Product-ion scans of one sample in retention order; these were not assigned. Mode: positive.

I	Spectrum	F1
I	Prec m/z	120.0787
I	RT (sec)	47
mass;I
120.0801;1000
118.0879;354
105.0696;372
103.0556;372

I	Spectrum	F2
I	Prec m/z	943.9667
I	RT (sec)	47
mass;I
943.9747;956
896.2834;889
844.3560;355
841.9635;267
776.7993;489
763.9669;645
757.5826;1000
660.9993;778
589.5480;956
505.7636;378
383.1014;755
279.0580;111
251.2831;400

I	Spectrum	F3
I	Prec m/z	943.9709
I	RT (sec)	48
mass;I
943.9792;1000
837.8743;321
801.5167;221
746.8841;183
692.0942;458
591.8605;99
537.9081;168
534.3988;38
532.4521;405
485.7394;305
447.1775;198
361.2038;198
307.9185;122
227.0852;267

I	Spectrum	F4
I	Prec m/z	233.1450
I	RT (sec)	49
mass;I
233.1444;1000
231.1582;293
231.0886;364
216.0507;374
213.1613;323
193.0793;394
191.9444;333
178.9238;374
165.0872;444
159.9620;354
146.0416;414
143.9972;475
132.1088;303
124.9990;323
124.1083;384

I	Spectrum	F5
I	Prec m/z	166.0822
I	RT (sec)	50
mass;I
150.0712;252
121.0871;328
120.0827;1000
117.0607;260
110.0103;395
104.0541;403
103.0556;378

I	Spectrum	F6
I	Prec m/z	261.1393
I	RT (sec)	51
mass;I
259.1232;378
247.1107;489
244.1140;489
243.1310;789
233.9198;422
233.0410;367
228.0668;378
219.8496;211
216.1090;489
203.0357;411
202.1632;89
198.2180;144
198.1816;144
198.1057;511
197.1353;456
152.0721;344
148.0591;489
143.0814;600
133.1171;1000
133.1011;489
132.0977;434
127.0387;523
122.1097;667
121.0848;389
105.1083;600

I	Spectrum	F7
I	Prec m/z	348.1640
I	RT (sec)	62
mass;I
346.2431;495
325.8902;183
325.1612;527
309.1454;1000
291.9880;538
263.2404;344
255.9995;54
231.0795;505
227.0761;140
145.0667;495

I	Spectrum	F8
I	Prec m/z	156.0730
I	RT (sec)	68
mass;I
141.0935;454
133.1150;277
126.0962;500
117.9432;315
110.0728;1000
106.9920;308

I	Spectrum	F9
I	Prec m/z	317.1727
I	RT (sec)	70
mass;I
306.1607;423
261.1038;375
205.0970;1000
197.1240;375
188.1853;183
186.9750;375
146.0584;385
143.0743;375

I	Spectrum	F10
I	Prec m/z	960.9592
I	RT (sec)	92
mass;I
960.9540;441
889.1347;678
881.0111;339
877.7355;763
872.0370;559
868.8604;474
840.2713;542
836.0823;390
825.9788;305
798.6162;830
795.2058;830
776.5931;576
773.8557;288
768.0257;85
704.3994;627
621.8530;729
430.8268;170
164.9156;1000

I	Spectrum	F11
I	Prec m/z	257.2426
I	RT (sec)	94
mass;I
237.1422;680
205.1853;868
181.1160;623
179.9928;396
167.1416;623
159.1348;698
157.1201;566
139.1567;1000

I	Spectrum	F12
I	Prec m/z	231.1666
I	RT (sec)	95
mass;I
231.1673;432
229.1628;496
211.9803;333
211.1136;459
209.9658;478
190.9695;432
190.1123;406
189.1093;360
189.0764;559
184.1068;342
183.1306;396
183.1106;478
181.9380;45
167.0852;469
150.9404;549
149.1388;622
138.0860;351
122.9514;315
116.9316;423
116.0713;1000
105.0370;360

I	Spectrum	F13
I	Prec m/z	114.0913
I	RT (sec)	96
mass;I
114.0912;1000
89.3618;435

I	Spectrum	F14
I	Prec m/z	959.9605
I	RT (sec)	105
mass;I
959.9579;1000
893.8184;266
874.1493;143
851.7980;113
821.7524;108
787.9162;30
743.4882;153
736.3582;177
717.0812;138
489.5056;138
455.8552;59
441.9612;118
434.9516;222
403.8218;153
383.1872;138
337.1123;192
238.9387;167
135.0508;236

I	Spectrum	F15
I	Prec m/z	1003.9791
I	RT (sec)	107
mass;I
944.9979;286
944.7929;161
943.9916;1000
918.0253;303
903.2807;375
865.8197;170
835.6291;277
833.3524;464
827.6397;295
818.0770;214
804.8051;125
769.0753;143
767.3779;322
767.1722;259
754.6824;500
751.8420;152
745.1283;241
736.9041;223
661.3477;402
601.6816;375
585.1614;45
556.8074;268
411.8404;330
197.0822;45

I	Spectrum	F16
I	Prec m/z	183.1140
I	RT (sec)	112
mass;I
181.0649;216
169.9034;157
162.9051;667
160.0632;333
157.9922;608
142.0712;118
141.9564;706
130.9695;1000
112.9626;941
111.0773;274
104.0133;765
100.9309;804
98.9630;471

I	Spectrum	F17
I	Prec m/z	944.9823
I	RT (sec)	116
mass;I
873.8787;352
783.4033;574
778.5199;666
767.8502;296
765.5136;222
754.9063;315
748.0537;518
745.7584;500
732.0387;648
686.9046;611
685.2885;592
669.1501;944
661.3730;1000
659.7873;814
654.9905;352
574.9156;630

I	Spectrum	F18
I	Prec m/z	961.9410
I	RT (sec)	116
mass;I
959.9731;1000
944.7926;207
889.3673;415
850.7297;207
848.2875;110
829.9829;354
822.3003;427
819.2726;366
728.4943;549
708.4681;488
679.9119;476
629.0511;73
613.0311;524
608.9774;390
452.8263;561
351.2122;488
93.8583;61

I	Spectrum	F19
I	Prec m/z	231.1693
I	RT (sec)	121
mass;I
231.1709;309
229.1627;557
229.1261;371
229.0899;340
215.0249;464
214.1416;361
207.0340;103
199.9704;320
198.9023;371
184.9908;371
183.1125;1000
124.1237;402

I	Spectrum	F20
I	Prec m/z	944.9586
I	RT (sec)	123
mass;I
944.9666;555
921.8444;389
872.4128;555
851.3668;537
834.5403;259
827.3402;463
801.5150;1000
791.8303;1000
739.0165;648
697.8643;444
546.7037;592
516.9827;389
469.1786;555
363.8595;500
341.3308;93
310.8900;111
309.1064;500
303.9702;796
118.0823;93

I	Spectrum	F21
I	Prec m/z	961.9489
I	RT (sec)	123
mass;I
959.9719;1000
902.9797;350
875.0012;257
872.0248;157
854.9885;243
780.7803;421
761.9975;257
535.7396;79
456.9770;243
423.4678;236
283.7953;307
187.0645;93
91.0157;322

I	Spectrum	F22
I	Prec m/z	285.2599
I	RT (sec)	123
mass;I
257.2457;617
244.2342;600
229.0685;1000
216.7734;517
167.1724;617
152.0400;600
131.0060;933

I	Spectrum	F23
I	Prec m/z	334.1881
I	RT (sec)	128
mass;I
313.6620;286
309.0020;857
277.0437;1000
273.0465;837
261.1586;755
261.1361;571
233.1475;918
233.1110;918
231.0221;204
229.0780;755
205.0943;857
201.9496;184
201.2390;326
201.1713;245
190.0931;469
129.1065;531
116.0702;837

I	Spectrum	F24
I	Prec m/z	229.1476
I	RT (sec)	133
mass;I
229.1485;795
227.0191;420
216.9291;534
213.1293;409
209.1529;364
199.1298;614
199.0091;477
192.1870;511
185.9857;318
170.0464;591
167.0723;500
163.9409;80
162.9664;443
145.9525;386
145.9318;670
117.8653;102
117.1512;375
116.0873;591
116.0723;1000
109.9519;625

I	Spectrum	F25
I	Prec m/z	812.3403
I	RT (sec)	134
mass;I
810.3757;552
810.1832;1000
809.5544;358
809.0562;657
787.0617;672
784.2111;418
762.1857;492
738.0604;881
726.0468;687
711.3900;388
659.1075;433
652.1717;582
638.1386;552
581.6447;567
492.2174;388
398.2142;373
377.8644;448
318.1154;612
240.1092;687
239.1202;776
228.9725;522
227.0491;388
195.0894;642
183.1063;746
179.0622;612
171.0835;418
110.0705;687
80.9062;463

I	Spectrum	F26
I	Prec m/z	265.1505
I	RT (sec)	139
mass;I
263.1418;447
263.1232;333
263.0886;360
262.7046;237
255.1659;342
229.0870;360
225.1787;316
219.1597;438
206.0101;298
205.1284;254
200.0465;368
190.0656;404
181.0170;368
168.2087;202
167.1907;149
167.0903;421
120.0778;1000
116.0691;421
113.0665;360
111.1509;395
104.0500;281
97.9147;298

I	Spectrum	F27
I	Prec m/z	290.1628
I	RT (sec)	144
mass;I
288.1982;261
288.1509;238
288.0800;269
273.1353;415
262.0438;385
254.0766;523
250.2021;292
242.0870;539
233.0806;269
232.0092;215
228.9936;331
207.0570;123
199.1130;269
189.1229;215
188.0679;300
172.1395;408
171.1226;400
159.0772;331
143.1220;238
143.0505;223
139.0409;715
137.0635;415
123.0423;1000
119.0502;415
118.0923;331
104.0642;346
79.0180;261

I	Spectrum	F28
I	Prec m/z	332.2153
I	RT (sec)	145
mass;I
330.1651;488
320.1846;537
316.1305;1000
286.1441;390
274.1887;378
271.0728;634
270.1239;634
255.2552;415
250.0949;366
231.1731;415
215.1446;732
213.1728;402
205.0938;1000
200.1365;573
195.0199;415
185.1343;500
171.1511;622
170.0567;476
162.0706;549
157.0378;415
147.0630;439
145.0858;671
144.0818;549
137.0634;805
136.0703;500
132.1133;488
132.0767;476
125.0590;622

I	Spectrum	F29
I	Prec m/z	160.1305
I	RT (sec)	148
mass;I
158.0895;555
157.9869;460
141.0909;619
140.9515;682
115.0751;666
102.9827;1000

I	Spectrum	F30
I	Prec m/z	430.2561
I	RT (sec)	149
mass;I
430.2587;506
428.2241;361
419.7331;215
419.1583;354
418.6858;374
414.2100;323
414.0885;411
413.2303;209
412.2640;234
387.4412;424
368.1547;285
360.1828;329
305.0192;209
298.2136;1000
284.1208;291
257.1629;285
254.9559;234
248.9096;228
247.1575;367
246.1427;392
238.0932;279
235.0962;228
232.8343;196
201.1287;196
185.1328;437
158.1396;215
140.1398;456
121.0716;196

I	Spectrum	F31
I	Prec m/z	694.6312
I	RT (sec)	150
mass;I
690.7331;877
688.6685;518
676.1078;568
675.8232;593
672.8463;741
671.3138;568
652.5323;518
643.7515;1000
636.9474;691
630.2794;778
607.0877;531
535.7496;753
507.1923;617
466.2437;543
309.0928;556
298.1587;531
293.0193;506
288.1981;556
252.0155;593
231.0915;605
189.0900;543
177.0994;531
155.0787;605
147.0727;605
135.0045;518
129.0589;518
127.0926;617
110.0729;691

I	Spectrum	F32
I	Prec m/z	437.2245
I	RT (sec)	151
mass;I
437.2309;1000
435.2089;814
434.9307;485
434.4701;577
416.2015;474
397.1980;412
397.1464;577
388.2489;474
348.1566;464
348.0934;567
344.1833;340
334.9269;443
273.1187;536
261.1295;381
261.0844;443
242.1333;536
233.1169;464
232.1304;639
199.0905;381
194.1814;464
189.1639;381
185.8662;536
173.0755;371
172.0715;392
166.9591;495
140.0504;660
129.0973;412
121.0815;412

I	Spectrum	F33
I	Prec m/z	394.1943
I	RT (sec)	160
mass;I
391.8929;833
379.2702;743
379.1849;591
364.7035;621
362.8548;712
361.1243;743
357.8602;894
357.1001;727
354.2100;697
341.7618;818
329.1752;652
315.2007;1000
312.1693;652
293.1417;652
290.1036;727
280.1330;727
279.1389;894
261.1167;621
249.1360;591
234.1270;818
219.1421;773
217.1373;606
214.1679;743
213.1584;637
195.1034;727
136.0769;606
125.0613;788
119.0524;727

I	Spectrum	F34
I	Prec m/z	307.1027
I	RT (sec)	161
mass;I
305.2557;177
305.1964;180
301.1733;188
289.1027;289
287.1078;202
283.0083;206
280.7061;184
274.0207;195
263.1337;195
252.1640;166
238.0816;823
236.8910;166
236.2054;166
221.0731;267
220.0697;1000
213.0944;206
206.0412;177
200.0596;184
177.1021;213
159.0068;173
151.0374;300
150.0857;184
139.0414;213
129.0484;173
127.0365;303
124.0683;170
120.1013;199
120.0795;177

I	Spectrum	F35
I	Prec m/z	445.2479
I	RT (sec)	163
mass;I
443.2254;316
440.2471;412
429.0813;323
426.1962;338
400.1106;294
389.2180;294
377.0869;412
368.1013;353
359.2354;279
324.1246;471
300.1758;360
265.1413;1000
262.1176;316
245.1747;360
233.0970;360
227.1750;279
219.0535;302
215.1416;279
213.1611;287
188.1060;338
182.0627;323
147.0726;302
135.0830;397
120.0794;368

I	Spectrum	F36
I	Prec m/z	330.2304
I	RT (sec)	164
mass;I
328.0963;185
306.1084;370
302.1136;272
295.1247;283
293.1249;214
287.1854;214
287.1314;220
272.8852;295
269.1370;289
243.1378;220
232.1759;283
231.1703;208
213.1567;480
211.1233;231
201.1230;243
200.1489;237
199.1415;1000
188.1443;225
186.1757;324
185.1642;202
179.0329;306
173.1350;341
172.1525;260
171.1473;422
137.0518;249
132.1041;382
125.0456;330
99.0463;312

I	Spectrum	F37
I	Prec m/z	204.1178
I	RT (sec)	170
mass;I
202.0583;293
187.1408;311
186.1158;293
159.1221;449
158.1921;120
158.1151;1000
144.1092;228
144.0805;311
143.9983;168
135.0483;251
132.1099;270

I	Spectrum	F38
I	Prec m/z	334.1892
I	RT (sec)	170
mass;I
332.3201;409
332.2131;313
315.1720;339
314.1482;374
311.1885;374
304.1334;313
296.2028;339
286.0967;557
269.1302;296
247.1621;792
246.1260;356
221.0729;313
220.1328;391
219.1408;730
215.0540;304
208.0948;435
201.1234;661
192.0902;313
191.0710;304
183.1168;461
173.1266;774
171.1120;826
160.1317;1000
159.0619;304
132.1063;374
123.0461;443
120.0905;374
99.0443;339

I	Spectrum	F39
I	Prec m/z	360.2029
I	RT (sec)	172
mass;I
360.2016;278
353.4233;463
344.6779;370
340.1371;284
321.0539;309
297.1112;241
267.1130;296
263.1400;271
259.0846;315
254.0604;259
247.1265;278
246.1260;333
236.1379;259
234.0597;253
229.1149;1000
228.1358;364
227.1721;278
215.1211;302
211.1058;290
201.1210;469
199.1774;259
189.1227;253
148.0638;284
132.0606;290
116.0764;290

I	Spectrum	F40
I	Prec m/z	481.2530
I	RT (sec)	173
mass;I
481.2588;1000
479.1923;136
476.8275;205
476.7536;156
468.8773;182
463.2659;143
420.2348;169
406.2127;201
364.2016;201
356.1113;133
305.1688;162
285.0744;149
265.1488;201
263.1272;133
257.1661;159
253.0686;140
241.0753;140
213.0565;136
185.1722;143
178.9849;175
169.0434;140
151.0405;149
137.0750;136
131.0516;146
127.0858;172
123.0947;192
120.0762;169
116.0743;162

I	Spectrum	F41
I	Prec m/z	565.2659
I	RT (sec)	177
mass;I
563.4103;1000
563.2809;714
563.2195;545
563.1212;844
562.6972;571
562.6311;623
561.6402;610
559.2749;701
554.2735;792
540.7592;623
517.7436;623
500.0368;545
499.7787;766
480.1883;727
463.2186;623
443.8750;610
435.2293;610
358.1723;740
344.2606;545
311.1465;675
281.1262;571
274.1193;545
270.1401;766
265.0872;623
264.1515;558
209.1009;649
130.0647;597
129.0701;623

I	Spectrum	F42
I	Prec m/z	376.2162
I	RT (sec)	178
mass;I
374.0244;395
373.9937;352
329.2217;432
300.1344;271
292.6921;364
267.1586;265
263.1522;333
261.0971;284
254.1620;296
248.2162;290
245.1817;426
245.1341;1000
243.1378;321
217.1419;766
217.0843;340
189.0872;370
181.0972;346
179.9714;309
165.8806;265
146.0294;278
144.9635;271
143.1242;290
138.0975;352
135.0853;352
124.1126;376
105.0532;290
104.0519;321
98.0958;290

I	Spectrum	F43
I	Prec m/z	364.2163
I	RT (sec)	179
mass;I
362.1988;479
355.1879;470
351.3760;461
349.2267;325
348.1898;333
347.8964;299
346.2131;273
333.1407;299
306.1430;273
305.1027;410
291.7769;333
277.0201;350
274.1128;291
263.1271;299
257.0161;427
248.1404;359
247.1466;1000
236.1257;359
220.0709;590
219.1507;684
205.0170;316
203.1349;470
203.1065;479
189.1939;427
173.1290;350
147.0726;376
120.0816;385
94.0424;299

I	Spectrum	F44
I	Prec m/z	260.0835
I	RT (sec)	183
mass;I
245.1438;935
243.1225;459
235.8631;279
234.1301;672
225.2117;558
219.1009;853
217.0729;721
201.0838;607
188.0079;590
176.9698;164
171.1956;1000
164.1526;492
129.0974;558
124.9122;262
120.0818;623
112.0256;574
84.1041;492

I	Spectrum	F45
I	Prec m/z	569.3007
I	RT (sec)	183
mass;I
567.6235;732
567.5097;1000
566.5709;854
565.4444;757
565.2769;634
564.5645;720
563.5624;781
561.1176;890
558.2643;854
527.1199;671
524.4548;964
501.2310;598
500.0376;805
487.6538;720
474.7356;634
470.9790;805
324.1680;708
321.0188;549
301.0354;549
252.1673;586
247.1109;683
216.9849;818
214.1185;598
213.1178;549
191.0520;634
141.1053;634
116.1088;732
102.0640;598

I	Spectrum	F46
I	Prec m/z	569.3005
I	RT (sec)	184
mass;I
567.6517;617
566.9170;766
566.7844;556
566.0281;654
565.8892;778
559.1485;593
544.9889;1000
543.9904;840
538.9517;704
534.0468;642
533.8168;654
530.7953;753
530.2682;667
527.4579;679
527.3985;753
522.9789;580
522.9470;593
521.3780;840
470.4478;629
466.2268;704
459.1417;629
386.7133;629
323.1511;556
322.1858;753
217.1227;716

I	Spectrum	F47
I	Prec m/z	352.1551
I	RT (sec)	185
mass;I
350.1952;588
337.1486;565
335.1357;847
310.0837;553
283.1220;494
281.1430;423
277.0732;459
259.0046;529
241.0691;682
239.0831;470
219.1151;470
210.1094;565
205.0983;1000
204.1432;494
203.1519;565
195.0615;459
194.1260;623
191.1096;506
188.0650;447
175.0948;470
160.0953;529
159.0696;447
157.1326;423
130.0621;647
128.8441;682
121.0804;435
118.0658;729
103.0535;706

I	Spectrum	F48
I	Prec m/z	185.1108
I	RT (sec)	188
mass;I
183.1734;387
183.0495;427
169.1184;693
164.9872;693
163.1111;453
162.0174;600
160.9652;520
159.9593;520
143.9970;507
143.9659;427
141.9638;1000
127.0949;587
126.9646;693
124.0394;600
111.0669;680
100.1168;333
97.9697;720

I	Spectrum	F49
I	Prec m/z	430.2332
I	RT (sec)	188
mass;I
425.8921;591
421.1818;582
419.7656;391
415.8846;473
396.2106;391
385.8562;546
385.0005;555
383.2491;427
352.1785;445
318.1683;418
313.6616;364
300.2033;391
285.0676;418
283.6982;491
267.1618;418
256.1967;591
228.1418;582
216.1227;1000
205.0968;509
204.1260;391
161.0713;473
158.9967;373
129.1040;382
120.0841;455
115.0440;464
102.0919;409
99.0443;518

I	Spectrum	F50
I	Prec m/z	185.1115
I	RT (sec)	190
mass;I
183.1384;700
183.1088;557
169.1262;457
165.9935;357
164.1167;1000
163.1136;614
159.9644;286
155.9746;600
155.0687;657
153.9406;457
145.1241;471
141.9622;686
137.0308;428
128.9684;614
128.0164;543
127.0948;657
116.1494;371
114.9876;514
109.1061;714
108.0464;86
100.9309;486
97.9678;814

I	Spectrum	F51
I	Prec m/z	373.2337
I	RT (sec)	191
mass;I
373.2364;854
363.6852;526
360.1752;535
356.2252;715
348.6541;371
341.1988;396
274.1721;345
256.1139;474
245.1343;629
244.1038;526
241.0556;431
227.0699;354
214.1179;1000
211.1753;405
198.1955;345
198.1031;483
197.0889;362
194.1037;379
192.1455;336
191.1398;328
188.1387;526
169.1003;371
166.0909;509
143.0837;371
137.0983;776
127.0835;371
127.0499;354
120.0772;336

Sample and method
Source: Homo sapiens
MS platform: maXis
Preparation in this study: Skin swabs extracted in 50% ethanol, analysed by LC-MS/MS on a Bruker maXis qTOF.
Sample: material: facial skin swab; time: day 1
Title: 3D molecular analysis of skin surface Time Course -man-Face. MS/MS Data
MassIVE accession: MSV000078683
